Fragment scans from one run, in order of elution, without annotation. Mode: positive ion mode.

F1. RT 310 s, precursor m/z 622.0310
m/z = 89.0555, 140.9371, 147.0975, 164.9529, 177.1134, 180.1053, 221.1372, 229.9263, 251.1368, 275.1561, 281.1070, 289.9413, 302.0761, 331.9508, 339.1293, 357.2030, 375.1630, 385.0868, 428.2793, 434.9718, 465.3115, 478.0050, 527.3272, 534.8655, 540.0107, 581.2423, 619.3864, 622.0262
Abund = 4, 4, 4, 4, 4, 4, 7, 5, 4, 4, 4, 5, 4, 5, 6, 4, 5, 4, 4, 4, 4, 6, 4, 4, 10, 7, 7, 100

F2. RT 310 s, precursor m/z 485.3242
m/z = 131.0688, 131.1040, 161.1323, 167.1754, 177.1094, 186.2168, 189.1632, 201.1283, 203.1440, 215.0937, 235.1735, 241.1934, 275.0881, 293.1880, 334.0737, 385.1011, 385.2005, 395.2587, 409.2693, 409.3017, 439.3163, 440.3204, 462.1245, 462.1638, 469.3135, 476.1922, 483.2846, 483.8010
Abund = 59, 33, 79, 40, 70, 33, 33, 32, 53, 45, 100, 42, 37, 42, 40, 36, 46, 34, 35, 45, 39, 36, 39, 35, 31, 56, 38, 41

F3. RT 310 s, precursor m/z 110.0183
m/z = 87.0051, 90.1182, 99.0139, 99.1259, 110.0207
Abund = 100, 40, 60, 26, 93

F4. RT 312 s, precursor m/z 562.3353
m/z = 87.0466, 89.0630, 102.0663, 105.0688, 119.0906, 175.1123, 177.1115, 205.0322, 210.1105, 228.1207, 246.1339, 270.1577, 333.2388, 334.6664, 340.1920, 356.9615, 357.2032, 358.2096, 359.2178, 373.2337, 385.0862, 391.1848, 392.1926, 413.1844, 525.2809, 537.3287, 545.2643, 560.3406
Abund = 21, 16, 31, 18, 16, 20, 14, 17, 36, 100, 12, 13, 12, 16, 11, 15, 81, 40, 67, 13, 21, 17, 13, 15, 12, 19, 14, 25

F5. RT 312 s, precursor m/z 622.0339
m/z = 206.1370, 206.1753, 210.1154, 244.9249, 254.9257, 289.9381, 301.1077, 315.0106, 325.1228, 331.9494, 357.2061, 391.9778, 412.0057, 415.9693, 437.1841, 485.1339, 491.9777, 499.8915, 509.1678, 540.0104, 540.0439, 541.0135, 558.0184, 587.5676, 602.1760, 604.3588, 619.3995, 622.0305
Abund = 39, 7, 6, 5, 5, 5, 5, 5, 7, 7, 6, 5, 5, 6, 20, 6, 7, 6, 5, 8, 6, 8, 9, 5, 5, 6, 10, 100

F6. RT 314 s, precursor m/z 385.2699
m/z = 175.1078, 185.0912, 186.0937, 203.1021, 385.2689
Abund = 6, 100, 9, 25, 18

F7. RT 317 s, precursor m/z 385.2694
m/z = 117.0665, 175.1050, 185.0659, 185.0916, 185.1196, 186.0939, 199.0872, 203.1005, 203.1441, 205.1001, 225.1509, 234.1381, 288.7087, 294.2053, 325.1731, 343.2225, 368.3136, 370.2191, 382.2329, 385.2678
Abund = 6, 31, 7, 100, 13, 15, 6, 63, 5, 8, 7, 3, 7, 6, 5, 14, 6, 4, 5, 16

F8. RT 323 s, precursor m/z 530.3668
m/z = 103.0753, 105.0687, 155.0697, 169.0169, 173.0747, 177.1145, 206.9875, 227.2197, 228.1286, 229.1263, 304.1641, 319.1733, 321.6668, 325.2046, 359.2264, 359.2475, 365.1457, 378.0947, 383.7297, 393.2125, 424.2950, 473.3148, 479.3134, 486.1476, 493.2918, 511.3414, 528.3589, 530.3676
Abund = 21, 14, 12, 9, 9, 11, 9, 16, 13, 10, 12, 9, 9, 12, 7, 12, 8, 9, 23, 9, 8, 8, 8, 9, 7, 12, 14, 100

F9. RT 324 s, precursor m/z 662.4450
m/z = 175.0511, 193.0489, 200.9896, 214.9465, 217.1044, 221.1331, 252.1841, 261.1253, 284.1823, 305.1455, 325.1511, 359.2098, 360.2230, 375.2368, 391.1955, 417.2563, 437.1443, 441.2746, 447.3622, 495.0589, 537.4027, 552.3502, 642.4938, 659.9373, 660.3249, 660.3853, 660.5018, 662.4411
Abund = 2, 1, 2, 2, 2, 2, 2, 3, 2, 2, 5, 2, 3, 2, 2, 2, 2, 2, 2, 2, 2, 2, 2, 3, 2, 2, 2, 100

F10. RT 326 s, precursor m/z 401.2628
m/z = 89.0559, 114.0796, 127.0831, 157.0938, 158.9044, 161.1134, 163.1118, 177.9353, 184.0826, 199.1526, 219.0958, 227.2014, 270.2354, 282.1164, 295.2300, 301.1617, 319.1346, 323.1952, 341.2188, 355.1404, 358.2093, 359.2300, 379.1628, 385.1057, 396.1674, 398.2347, 399.2885, 401.2681
Abund = 17, 12, 13, 17, 12, 15, 19, 11, 9, 9, 32, 33, 26, 15, 13, 12, 13, 11, 9, 34, 11, 11, 14, 8, 11, 14, 12, 100

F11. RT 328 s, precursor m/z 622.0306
m/z = 167.9366, 175.0915, 185.1316, 195.1369, 197.0339, 206.1352, 228.9078, 243.1924, 253.9271, 288.2720, 290.9254, 303.1889, 305.1627, 306.2265, 309.9505, 325.1386, 341.2154, 351.9673, 353.1656, 385.0772, 393.9687, 478.0057, 496.0102, 540.0016, 558.0418, 604.9748, 619.3903, 622.0330
Abund = 5, 5, 3, 4, 4, 5, 4, 5, 5, 3, 6, 4, 4, 4, 4, 15, 5, 4, 4, 4, 7, 4, 3, 9, 4, 4, 5, 100

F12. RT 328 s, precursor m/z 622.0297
m/z = 112.1187, 113.0572, 120.9546, 207.9907, 227.9254, 227.9897, 232.9149, 253.0125, 269.9345, 289.1315, 301.2673, 303.1545, 325.1402, 331.9526, 333.9448, 366.1677, 393.9742, 437.2753, 477.9980, 516.7707, 539.9991, 544.3799, 574.3622, 611.3945, 618.4492, 619.3024, 620.4287, 622.0298
Abund = 4, 4, 3, 4, 6, 4, 4, 4, 5, 4, 4, 4, 12, 4, 4, 10, 9, 5, 12, 4, 11, 10, 4, 4, 4, 4, 4, 100

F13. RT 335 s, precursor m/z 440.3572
m/z = 86.1032, 135.0893, 163.1475, 172.1316, 177.1388, 178.1116, 215.1995, 273.0880, 279.1766, 294.1522, 313.2628, 337.1364, 340.1546, 355.2984, 363.3181, 368.2654, 393.1889, 399.1760, 400.2290, 401.1629, 403.3047, 405.2636, 423.3284, 424.3295, 425.3373, 438.2516, 438.2997, 440.3566
Abund = 23, 23, 27, 20, 21, 21, 30, 34, 26, 26, 24, 27, 33, 19, 36, 25, 24, 19, 29, 37, 26, 22, 92, 35, 18, 26, 19, 100

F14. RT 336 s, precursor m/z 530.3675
m/z = 87.0450, 89.0585, 102.0674, 113.0612, 117.0990, 139.0786, 190.1051, 234.1507, 238.1654, 255.2138, 259.2253, 299.1954, 315.1543, 339.1552, 341.2099, 379.2303, 383.3410, 385.0944, 386.2776, 449.3563, 474.3124, 494.2863, 498.2838, 511.3948, 512.3793, 528.3361, 528.4014, 530.3659
Abund = 3, 4, 4, 3, 4, 3, 3, 4, 3, 3, 4, 3, 5, 4, 3, 4, 3, 3, 3, 3, 3, 3, 3, 5, 3, 3, 7, 100

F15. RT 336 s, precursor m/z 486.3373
m/z = 76.0360, 99.0805, 123.0809, 133.0961, 136.9127, 177.1178, 203.1734, 229.1176, 281.1510, 311.3105, 320.1596, 338.7239, 341.1770, 343.1885, 344.7310, 378.3240, 385.9951, 389.2021, 389.2566, 395.2653, 417.2881, 441.5026, 453.2764, 460.7938, 467.3568, 484.3422, 484.3806, 486.3394
Abund = 4, 3, 3, 3, 3, 3, 4, 6, 3, 5, 4, 3, 3, 3, 4, 3, 3, 3, 4, 4, 4, 5, 3, 4, 6, 3, 9, 100

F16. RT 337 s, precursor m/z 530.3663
m/z = 85.0641, 127.0760, 130.0903, 147.0930, 155.0971, 171.1773, 177.1110, 185.1636, 189.0441, 218.2024, 233.0693, 250.2051, 325.1363, 337.2207, 361.7185, 383.9259, 418.2527, 438.7485, 449.3307, 466.3138, 470.2678, 511.3663, 513.0217, 527.2792, 527.3514, 528.4047, 528.8109, 530.3654
Abund = 2, 2, 3, 2, 2, 2, 2, 2, 2, 2, 2, 2, 1, 2, 3, 2, 2, 1, 2, 1, 2, 2, 2, 2, 2, 3, 1, 100

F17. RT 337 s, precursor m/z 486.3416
m/z = 89.0605, 161.1364, 175.1112, 177.1111, 180.1069, 193.9164, 228.1145, 229.1266, 234.1374, 307.0762, 322.7090, 345.2506, 361.2151, 363.6796, 370.2087, 406.3232, 411.1868, 429.2970, 440.1575, 450.3235, 463.2085, 467.3602, 468.3376, 469.3319, 471.3557, 483.2672, 484.3868, 486.3376
Abund = 6, 8, 7, 7, 8, 7, 11, 6, 13, 6, 7, 8, 6, 7, 7, 7, 7, 9, 7, 7, 7, 15, 6, 7, 9, 6, 14, 100

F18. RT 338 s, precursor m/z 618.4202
m/z = 87.0791, 147.1047, 165.0873, 199.1716, 224.9339, 289.9467, 303.1428, 316.9742, 320.2245, 321.1541, 326.2231, 331.9507, 405.2463, 429.1096, 462.2727, 476.3997, 477.9880, 494.5624, 513.3760, 539.9894, 560.3153, 564.3795, 565.3163, 599.4272, 615.3541, 616.4282, 616.4559, 618.4171
Abund = 1, 1, 2, 1, 1, 1, 2, 1, 1, 1, 1, 1, 1, 2, 1, 2, 1, 2, 1, 1, 1, 1, 2, 1, 1, 2, 2, 100

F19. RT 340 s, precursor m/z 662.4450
m/z = 87.0391, 172.1523, 177.0950, 186.1929, 187.1119, 193.0512, 193.1176, 201.1765, 205.1354, 224.1735, 254.2428, 259.2029, 297.2385, 305.1593, 323.0718, 323.2038, 327.1954, 328.1968, 340.2047, 341.2064, 347.2368, 355.2195, 399.1815, 622.0330, 659.3323, 660.4108, 660.4842, 662.4410
Abund = 7, 7, 6, 5, 5, 6, 6, 6, 6, 8, 6, 6, 8, 6, 6, 5, 9, 7, 8, 9, 8, 6, 6, 5, 6, 8, 13, 100

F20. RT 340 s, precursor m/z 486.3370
m/z = 95.0864, 108.0681, 113.9642, 127.1154, 175.0983, 182.0822, 187.0525, 199.0955, 211.1507, 213.1225, 223.1310, 274.1842, 318.1934, 325.1364, 381.0863, 387.2616, 405.0911, 405.3214, 409.1785, 425.3795, 425.7392, 441.0376, 451.3456, 467.3146, 467.3552, 468.3552, 484.3841, 486.3391
Abund = 11, 9, 8, 11, 9, 7, 9, 8, 10, 9, 8, 8, 11, 9, 8, 10, 9, 10, 11, 8, 8, 9, 8, 18, 18, 21, 15, 100

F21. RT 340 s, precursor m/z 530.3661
m/z = 89.0539, 103.0771, 125.1314, 134.0864, 146.0869, 148.1088, 161.1386, 162.0376, 177.1155, 179.1219, 194.1198, 197.1301, 223.1402, 228.1200, 229.1556, 261.1214, 272.6984, 327.2226, 327.2416, 361.7231, 399.1819, 424.2678, 437.2357, 468.3098, 515.3033, 528.2400, 528.4043, 530.3671
Abund = 3, 6, 4, 4, 4, 4, 4, 5, 4, 4, 3, 3, 5, 5, 4, 3, 4, 3, 3, 4, 4, 3, 3, 5, 4, 3, 8, 100

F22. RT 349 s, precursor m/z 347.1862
m/z = 213.1628, 226.2112, 245.2206, 259.1574, 267.2332, 268.2386, 281.2396, 287.1857, 303.2077, 308.2357, 308.2666, 327.2513, 345.2176, 345.2734
Abund = 20, 31, 22, 27, 100, 22, 23, 20, 19, 20, 27, 21, 22, 15

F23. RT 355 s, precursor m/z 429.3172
m/z = 177.1088, 177.1213, 189.1658, 193.0966, 197.1456, 203.1020, 203.1603, 227.1883, 231.0588, 240.1282, 245.1113, 268.8680, 311.2966, 315.2135, 331.2825, 333.3007, 334.3138, 369.2319, 369.3232, 371.2751, 381.2792, 393.3279, 409.2839, 410.3740, 411.3242, 427.2948, 427.3222, 429.3145
Abund = 6, 6, 6, 6, 8, 5, 3, 5, 6, 5, 6, 5, 5, 5, 4, 15, 4, 4, 3, 3, 4, 5, 6, 5, 7, 10, 6, 100

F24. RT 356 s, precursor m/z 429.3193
m/z = 85.0984, 131.0678, 133.0871, 143.1038, 149.1306, 207.1714, 240.2399, 245.1887, 265.1920, 307.1586, 325.1943, 333.2990, 334.3130, 343.2241, 350.3181, 371.2711, 387.1828, 390.2597, 394.2055, 398.1698, 406.1642, 409.2052, 409.7637, 413.3037, 414.2589, 427.3008, 427.3587, 429.3170
Abund = 8, 4, 10, 4, 6, 9, 7, 9, 10, 5, 13, 22, 7, 7, 10, 6, 3, 11, 6, 9, 4, 4, 6, 9, 4, 6, 7, 100

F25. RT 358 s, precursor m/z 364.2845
m/z = 151.0783, 163.1120, 165.1246, 169.1804, 177.1346, 194.1111, 195.1250, 214.1574, 228.1810, 240.2336, 243.0474, 255.2059, 273.2173, 319.1650, 319.2263, 320.2294, 325.2150, 327.2503, 345.6776, 346.1927, 347.2587, 364.2817
Abund = 10, 6, 3, 6, 8, 5, 9, 7, 7, 9, 8, 4, 7, 10, 100, 25, 8, 9, 6, 7, 5, 11

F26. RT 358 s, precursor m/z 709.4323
m/z = 311.2551, 312.2585, 319.2237, 391.2087, 392.2138, 587.4032, 627.4645, 628.4730, 629.4697, 630.4706, 707.3632, 707.4352, 707.4833
Abund = 100, 19, 5, 34, 4, 9, 7, 4, 6, 7, 60, 3, 5

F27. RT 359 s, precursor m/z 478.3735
m/z = 212.2356, 240.2311, 241.2345, 434.3468, 450.3767, 478.3717
Abund = 4, 100, 15, 5, 4, 56

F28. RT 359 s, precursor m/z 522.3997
m/z = 212.2336, 240.2312, 241.2340, 478.3739, 479.3764, 494.4126, 522.3993
Abund = 4, 100, 19, 10, 4, 4, 83

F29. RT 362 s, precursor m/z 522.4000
m/z = 240.2327, 241.2355, 242.2345, 340.1045, 399.3020, 441.3103, 443.3281, 444.3406, 478.3750, 479.3836, 494.4036, 522.3989
Abund = 100, 18, 5, 3, 11, 5, 7, 4, 19, 4, 6, 63

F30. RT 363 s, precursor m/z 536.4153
m/z = 254.2461, 255.2503, 492.3866, 536.4144
Abund = 100, 16, 3, 26

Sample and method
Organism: Homo sapiens
MS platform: maXis
Preparation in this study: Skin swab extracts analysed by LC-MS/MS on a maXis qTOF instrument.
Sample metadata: material: skin swab extract
Data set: skin swabs
Repository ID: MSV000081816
